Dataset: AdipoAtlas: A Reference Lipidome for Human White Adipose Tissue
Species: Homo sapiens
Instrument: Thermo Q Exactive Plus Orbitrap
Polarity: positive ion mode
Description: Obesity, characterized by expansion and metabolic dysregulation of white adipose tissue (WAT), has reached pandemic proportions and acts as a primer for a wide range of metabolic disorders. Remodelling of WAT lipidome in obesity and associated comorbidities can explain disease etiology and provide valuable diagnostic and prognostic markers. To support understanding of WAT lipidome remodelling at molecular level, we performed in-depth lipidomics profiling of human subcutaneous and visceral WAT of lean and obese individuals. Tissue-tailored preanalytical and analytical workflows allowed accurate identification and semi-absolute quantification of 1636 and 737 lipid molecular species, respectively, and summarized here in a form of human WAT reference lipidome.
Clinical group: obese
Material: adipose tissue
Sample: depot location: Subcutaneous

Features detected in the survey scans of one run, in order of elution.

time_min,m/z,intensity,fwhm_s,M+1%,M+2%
27.15,144.982,1.3e7,5,-,-
27.15,146.980,6.0e6,10,-,-
27.16,158.027,2.5e7,5,-,-
27.16,141.000,7.7e6,9,-,-
27.17,103.956,3.3e6,11,-,-
27.17,226.952,3.2e6,4,-,-
27.18,149.023,2.9e6,6,-,-
27.20,118.087,2.0e6,72,-,-
27.20,103.132,9.7e6,18,-,-
27.21,159.011,2.1e6,4,-,-
27.21,145.017,2.0e6,4,8,-
27.22,214.085,2.5e6,14,-,-
27.23,158.027,2.5e7,3,-,-
27.24,144.982,1.4e7,10,-,-
27.24,146.980,5.9e6,4,-,-
27.24,214.095,2.2e6,11,-,-
27.26,214.085,1.9e6,3,-,-
27.30,158.027,2.6e7,5,-,-
27.32,146.980,6.1e6,4,-,-
27.32,214.095,2.0e6,13,-,-
27.33,141.000,8.0e6,5,-,-
27.33,226.952,3.3e6,8,-,-
27.35,214.084,2.2e6,9,-,-
27.36,226.952,3.1e6,2,5,-
27.37,145.017,2.1e6,8,-,-
27.37,125.986,1.9e6,12,-,-
27.39,146.980,5.9e6,4,-,-
27.40,159.011,2.2e6,7,-,-
27.42,214.085,2.3e6,9,-,-
27.44,141.000,8.0e6,5,-,-
27.45,149.023,3.0e6,24,-,-
27.45,158.027,2.8e7,11,-,-
27.45,146.980,6.3e6,3,6,-
27.46,103.956,3.5e6,21,-,-
27.50,226.952,3.5e6,4,-,-
27.50,125.986,2.0e6,15,5,-
27.51,836.807,1.9e6,24,52,20
27.52,141.000,7.7e6,4,-,-
27.54,146.980,6.5e6,6,-,-
27.54,103.956,3.6e6,4,-,-
27.54,145.017,2.0e6,5,-,-
27.55,159.011,2.5e6,6,-,-
27.57,226.952,3.1e6,2,-,-
27.58,214.084,2.6e6,17,-,-
27.58,141.000,7.9e6,7,-,-
27.58,866.817,2.1e6,16,54,20
27.59,214.095,2.1e6,14,-,-
27.61,226.952,3.1e6,6,5,-
27.63,146.980,5.8e6,4,-,-
27.65,892.833,8.6e6,17,63,20
27.65,897.788,5.0e6,20,-,-
27.65,158.027,2.5e7,3,-,-
27.66,145.017,2.0e6,15,-,-
27.66,125.987,1.9e6,3,-,-
27.67,146.980,5.8e6,4,-,-
27.67,913.762,3.2e6,23,64,-
27.67,898.792,2.9e6,20,34,-
27.67,214.085,2.3e6,6,-,-
27.67,159.011,2.2e6,11,-,-
27.71,158.027,2.6e7,3,-,-
27.71,141.000,8.5e6,3,-,-
27.71,919.852,4.4e6,22,-,-
27.71,214.084,2.5e6,12,-,-
27.73,918.848,6.3e6,23,-,-
27.74,923.804,3.7e6,30,61,-
27.74,226.952,3.5e6,9,-,-
27.74,940.781,2.0e6,26,34,9
27.75,144.982,1.3e7,5,-,-
27.77,939.778,2.6e6,33,-,-
27.77,144.982,1.2e7,5,-,-
27.77,159.011,2.1e6,4,-,-
27.82,103.956,3.5e6,14,-,-
27.84,146.980,5.9e6,2,-,-
27.84,214.085,2.6e6,12,-,-
27.85,141.001,7.9e6,9,-,-
27.86,158.027,2.6e7,9,-,-
27.86,144.982,1.2e7,4,-,-
27.88,159.011,2.5e6,7,-,-
27.90,226.952,3.5e6,5,-,-
27.91,141.001,8.6e6,5,-,-
27.95,214.084,2.4e6,11,-,-
27.96,100.076,4.6e6,79,-,-
27.99,226.952,4.0e6,5,-,-
28.00,103.956,3.1e6,5,-,-
28.01,177.055,2.0e6,20,-,-
28.04,158.027,2.8e7,15,-,-
28.04,141.001,8.5e6,8,-,-
28.04,103.956,2.9e6,2,-,-
28.07,144.982,1.2e7,6,-,-
28.12,214.085,2.3e6,12,-,-
28.13,226.952,4.0e6,7,-,-
28.15,214.095,2.3e6,21,-,-
28.16,141.001,8.0e6,3,-,-
28.17,214.084,2.3e6,9,-,-
28.17,177.055,2.1e6,8,-,-
28.19,146.980,5.3e6,4,-,-
28.20,144.982,1.1e7,6,-,-
28.20,103.956,3.0e6,6,-,-
28.22,149.023,3.1e6,36,-,-
28.24,158.027,2.8e7,18,-,-
28.28,146.980,5.5e6,9,-,-
28.28,103.956,2.6e6,2,-,-
28.28,159.011,2.4e6,14,-,-
28.29,214.084,2.5e6,10,-,-
28.29,199.189,2.3e6,140,7,-
28.30,149.023,3.4e6,23,-,-
28.30,214.086,2.1e6,4,-,-
28.32,144.982,1.1e7,4,-,-
28.34,100.076,4.1e6,3,-,-
28.34,406.329,2.7e6,85,-,-
28.35,226.952,4.2e6,8,-,-
28.38,214.095,2.3e6,13,10,-
28.39,141.001,8.3e6,8,-,-
28.40,144.982,1.0e7,5,-,-
28.41,159.011,2.2e6,4,-,-
28.41,236.072,4.4e6,92,13,-
28.41,100.076,4.2e6,20,-,-
28.42,214.084,2.3e6,4,-,-
28.43,226.952,4.4e6,6,-,-
28.48,548.504,2.2e6,1266,43,-
28.49,141.000,8.3e6,3,-,-
28.50,146.980,4.7e6,9,-,-
28.50,214.084,2.3e6,8,-,-
28.53,159.011,2.0e6,4,-,-
28.54,226.952,4.4e6,5,5,-
28.55,214.085,2.6e6,11,-,-
28.57,216.086,1.6e7,233,-,-
28.57,214.095,2.1e6,6,-,-
28.58,158.027,2.8e7,12,-,-
28.58,141.000,8.5e6,7,-,-
28.60,159.011,2.5e6,7,-,-
28.60,963.835,3.0e6,12,70,-
28.60,214.085,2.8e6,2,-,-
28.62,953.793,5.1e6,10,64,24
28.63,102.128,1.0e8,2,0,-
28.63,937.819,1.0e7,26,66,23
28.63,214.095,1.9e6,12,-,-
28.66,102.128,1.1e8,5,0,-
28.67,932.864,6.9e7,18,66,22
28.67,146.980,3.6e6,2,-,-
28.67,103.650,3.2e6,18,-,-
28.67,103.762,2.1e6,10,-,-
28.68,100.871,3.0e6,2,-,-
28.69,958.880,2.1e7,13,67,23
28.70,881.836,2.1e7,11,31,9
28.70,885.788,3.2e6,18,59,23
28.71,146.980,3.8e6,3,-,-
28.71,159.011,2.4e6,4,-,-
28.72,158.027,2.4e7,4,-,-
28.73,880.833,3.5e7,11,-,-
28.75,911.804,1.5e7,21,63,20
28.75,100.760,7.7e6,10,-,-
28.75,100.871,4.9e6,9,-,-
28.75,100.759,3.2e6,8,-,-
28.75,100.870,1.9e6,8,-,-
28.77,102.128,9.9e7,3,-,-
28.78,100.076,4.3e6,5,-,-
28.79,102.128,1.0e8,2,-,-
28.80,158.027,2.5e7,2,-,-
28.81,102.128,9.7e7,2,-,-
28.81,214.095,2.0e6,12,-,-
28.82,927.778,5.9e6,26,-,-
28.84,100.076,4.3e6,5,-,-
28.86,159.011,2.2e6,12,-,-
28.88,158.027,2.7e7,5,-,-
28.88,215.089,2.6e6,141,-,-
28.88,103.956,2.2e6,5,-,-
28.90,102.128,1.1e8,6,0,-
28.90,928.781,3.7e6,25,-,-
28.91,100.076,4.6e6,15,-,-
28.91,146.980,4.2e6,13,-,-
28.91,214.084,2.5e6,20,-,-
28.91,103.956,2.2e6,3,-,-
28.92,102.128,1.0e8,3,-,-
28.94,226.952,3.6e6,12,-,-
28.94,159.011,2.4e6,3,-,-
28.95,102.128,1.0e8,2,-,-
28.97,141.000,8.0e6,22,-,-
28.97,214.085,2.2e6,17,-,-
28.98,102.128,1.1e8,3,-,-
28.99,159.011,2.4e6,9,-,-
29.00,102.128,1.1e8,2,-,-
29.00,146.980,4.5e6,5,-,-
29.02,158.027,2.8e7,2,-,-
29.04,141.000,8.2e6,4,-,-
29.04,149.023,3.2e6,30,-,-
29.07,214.085,3.0e6,2,-,-
29.08,102.128,1.1e8,3,-,-
29.08,158.027,2.9e7,4,7,-
29.08,141.000,8.3e6,2,-,-
29.08,146.980,4.6e6,5,-,-
29.08,214.095,2.2e6,35,-,-
29.10,102.128,1.1e8,2,-,-
29.10,144.982,1.0e7,18,-,-
29.11,103.956,2.8e6,15,-,-
29.11,214.085,2.7e6,9,-,-
29.12,141.000,8.7e6,5,-,-
29.15,159.011,2.4e6,4,-,-
29.17,146.980,4.5e6,6,-,-
29.22,102.128,1.1e8,2,0,-
29.24,159.011,2.1e6,5,-,-
29.25,102.128,1.1e8,3,0,-
29.26,158.027,2.8e7,14,7,5
29.28,146.980,4.7e6,6,-,-
29.29,144.982,1.1e7,16,-,-
29.29,141.000,8.1e6,5,-,-
29.29,159.011,2.0e6,3,-,-
29.30,214.084,2.6e6,10,-,-
29.33,159.011,2.3e6,3,-,-
29.34,146.980,5.1e6,5,-,-
29.35,103.956,2.8e6,5,-,-
29.37,214.095,2.3e6,15,-,-
29.37,141.001,8.1e6,3,-,-
29.38,149.023,3.4e6,18,-,-
29.38,159.011,2.0e6,4,-,-
29.39,103.956,2.8e6,15,-,-
29.40,144.982,1.1e7,10,-,-
29.40,146.980,5.1e6,5,-,-
29.43,141.001,7.9e6,3,-,-
29.45,158.027,2.8e7,9,-,-
29.49,146.980,5.1e6,4,-,-
29.49,226.952,4.8e6,45,-,-
29.50,159.011,2.2e6,4,-,-
29.51,214.084,2.3e6,13,-,-
29.52,214.095,2.1e6,9,-,-
29.54,149.023,3.3e6,12,-,-
29.54,159.011,2.6e6,8,-,-
29.59,869.793,2.1e6,15,59,-
29.61,158.027,2.8e7,3,8,-
29.63,141.000,8.3e6,7,-,-
29.63,103.956,3.2e6,6,-,-
29.63,214.095,2.1e6,8,-,-
29.67,141.000,8.3e6,4,-,-
29.68,149.023,3.3e6,26,-,-
29.69,102.128,1.1e8,2,0,-
29.72,146.980,5.2e6,15,-,-
29.72,214.085,3.0e6,21,-,-
29.73,876.802,3.6e6,3,60,-
29.73,902.817,2.0e6,4,-,-
29.75,144.982,1.1e7,13,-,-
29.76,158.027,2.7e7,3,-,-
29.76,141.000,8.3e6,3,-,-
29.78,100.076,4.4e6,5,-,-
29.80,103.956,2.8e6,6,-,-
29.82,102.128,1.1e8,2,-,-
29.85,214.095,2.3e6,63,-,-
29.86,146.980,5.3e6,9,-,-
29.88,141.000,8.4e6,9,-,-
29.88,158.027,2.7e7,6,-,-
29.88,214.086,2.9e6,3,-,-
29.93,159.011,2.3e6,4,-,-
29.94,226.952,5.1e6,8,-,-
29.94,103.956,3.0e6,13,-,-
29.99,214.084,2.7e6,17,-,-
30.01,144.982,1.1e7,2,-,-
30.01,102.128,1.1e8,2,0,-
30.02,146.980,5.3e6,3,-,-
30.04,102.128,1.1e8,2,-,-
30.07,159.011,2.6e6,11,-,-
30.07,214.085,2.3e6,6,-,-
30.09,158.027,2.7e7,5,-,-
30.09,141.001,9.1e6,8,-,-
30.10,146.980,5.3e6,4,-,-
30.10,149.024,3.2e6,6,-,-
30.10,103.956,3.2e6,7,-,-
30.13,226.952,4.5e6,4,-,-
30.14,144.982,1.2e7,4,-,-
30.15,146.980,5.2e6,7,-,-
30.18,199.189,2.3e6,94,8,-
30.18,159.011,2.3e6,8,-,-
30.20,226.952,5.0e6,5,-,-
30.20,144.982,1.2e7,4,-,-
30.20,103.956,2.8e6,4,-,-
30.21,158.027,2.7e7,4,-,-
30.21,149.024,3.2e6,3,-,-
30.23,141.001,8.0e6,5,-,-
30.24,214.084,2.7e6,9,-,-
30.25,102.128,1.1e8,3,-,-
30.25,159.030,1.9e6,9,-,-
30.27,226.952,4.6e6,3,-,-
30.28,158.027,2.8e7,4,-,-
30.29,149.023,3.3e6,8,-,-
30.31,226.952,4.7e6,22,-,-
30.33,159.011,2.3e6,6,-,-
30.34,158.027,2.7e7,3,-,-
30.34,144.982,1.2e7,9,-,-
30.35,103.956,3.2e6,16,-,-
30.38,158.027,2.8e7,7,-,-
30.38,141.001,8.6e6,7,-,-
30.38,214.084,2.4e6,10,-,-
30.39,214.094,1.9e6,18,-,-
30.39,214.085,2.2e6,7,-,-
30.41,146.980,5.3e6,2,-,-
30.41,159.011,2.5e6,2,-,-
30.41,164.013,1.9e6,56,-,-
30.44,144.982,1.1e7,4,-,-
30.44,146.980,5.4e6,2,-,-
30.46,981.825,2.4e6,18,72,27
30.46,141.001,8.0e6,5,-,-
30.46,965.851,2.9e6,27,71,23
30.46,214.084,2.5e6,6,-,-
30.48,960.895,3.7e6,27,66,25
30.48,159.011,2.3e6,6,-,-
30.48,986.911,2.2e6,14,-,-
30.51,103.132,8.7e6,18,-,-
30.52,158.027,2.7e7,7,-,-
30.52,146.980,5.2e6,5,-,-
30.53,103.956,2.9e6,7,-,-
30.53,214.085,2.5e6,6,-,-
30.55,141.000,8.2e6,8,-,-
30.55,149.023,3.5e6,29,-,-
30.58,908.864,2.9e6,13,71,-
30.60,103.132,8.4e6,3,-,-
30.60,913.819,2.2e6,15,62,-
30.62,214.084,2.6e6,10,-,-
30.65,141.000,8.1e6,4,-,-
30.65,940.839,2.4e6,14,36,8
30.66,144.982,1.1e7,4,-,-
30.68,934.880,5.1e6,15,69,23
30.68,939.835,3.7e6,18,-,-
30.68,955.809,3.1e6,16,62,-
30.68,159.011,2.4e6,6,-,-
30.70,103.132,7.8e6,3,-,-
30.70,214.085,2.5e6,15,-,-
30.73,146.980,5.1e6,4,-,-
30.73,159.011,2.4e6,3,-,-
30.74,214.095,2.1e6,10,10,-
30.76,144.982,1.1e7,5,-,-
30.76,103.956,3.1e6,12,-,-
30.77,141.001,8.4e6,2,-,-
30.77,146.980,5.4e6,3,-,-
30.77,158.027,2.8e7,9,-,-
30.78,159.011,2.2e6,4,-,-
30.78,214.095,2.2e6,13,-,-
30.79,102.128,1.1e8,2,-,-
30.81,146.980,4.9e6,2,-,-
30.86,103.956,3.0e6,4,-,-
30.86,214.085,2.5e6,13,-,-
30.87,158.027,2.8e7,6,6,5
30.87,141.000,9.1e6,17,-,-
30.87,146.980,5.4e6,4,-,-
30.90,146.980,5.5e6,3,-,-
30.94,103.956,3.0e6,4,-,-
30.95,146.980,5.1e6,2,-,-
30.97,100.076,4.6e6,56,-,-
30.98,102.128,1.1e8,2,-,-
30.98,214.095,1.9e6,7,-,-
30.99,146.980,5.4e6,7,-,-
30.99,149.023,3.4e6,14,-,-
31.01,158.027,2.7e7,6,-,-
31.01,103.956,3.0e6,2,-,-
31.02,214.095,2.4e6,22,-,-
31.03,159.011,2.5e6,21,-,-
31.05,177.055,2.4e6,442,-,-
31.06,199.189,2.4e6,102,7,-
31.07,103.956,2.8e6,4,-,-
31.08,158.027,2.7e7,2,8,4
31.08,214.085,2.6e6,25,-,-
31.09,118.087,1.9e6,76,-,-
31.09,144.982,1.2e7,4,-,-
31.09,146.980,5.6e6,3,-,-
31.09,149.023,3.4e6,10,-,-
31.13,158.027,2.7e7,4,-,-
31.13,226.952,4.7e6,10,-,-
31.15,103.132,8.2e6,2,-,-
31.16,146.980,5.3e6,3,-,-
31.20,226.952,4.9e6,5,-,-
31.21,146.980,5.6e6,4,-,-
31.22,103.956,3.2e6,7,-,-
31.23,149.023,3.6e6,3,-,-
31.26,158.027,2.8e7,9,-,-
31.26,141.000,8.3e6,7,-,-
31.26,214.084,2.6e6,5,-,-
31.28,215.089,2.6e6,154,-,-
31.29,144.982,1.2e7,13,-,-
31.29,103.956,2.9e6,7,-,-
31.29,146.980,5.4e6,5,-,-
31.32,214.084,2.5e6,15,-,-
31.33,141.000,8.0e6,2,-,-
31.35,146.980,5.3e6,5,-,-
31.35,159.011,2.6e6,8,-,-
31.37,103.956,3.2e6,2,-,-
31.38,158.027,2.9e7,4,-,-
31.38,216.086,1.6e7,409,-,-
31.38,141.000,8.5e6,10,-,-
31.40,214.095,2.2e6,15,-,-
31.41,144.982,1.2e7,5,-,-
31.43,158.027,2.8e7,5,-,-
31.43,146.980,5.5e6,3,-,-
31.47,100.076,4.4e6,30,-,-
31.48,103.956,3.2e6,10,-,-
31.48,159.030,2.1e6,19,-,-
31.52,158.027,2.7e7,8,-,-
31.52,214.084,2.4e6,7,-,-
31.54,159.011,2.5e6,2,-,-
31.54,141.000,8.5e6,3,-,-
31.54,226.952,5.2e6,45,-,-
31.55,149.023,3.6e6,20,-,-
31.57,103.956,2.9e6,8,-,-
31.58,214.084,2.8e6,5,-,-
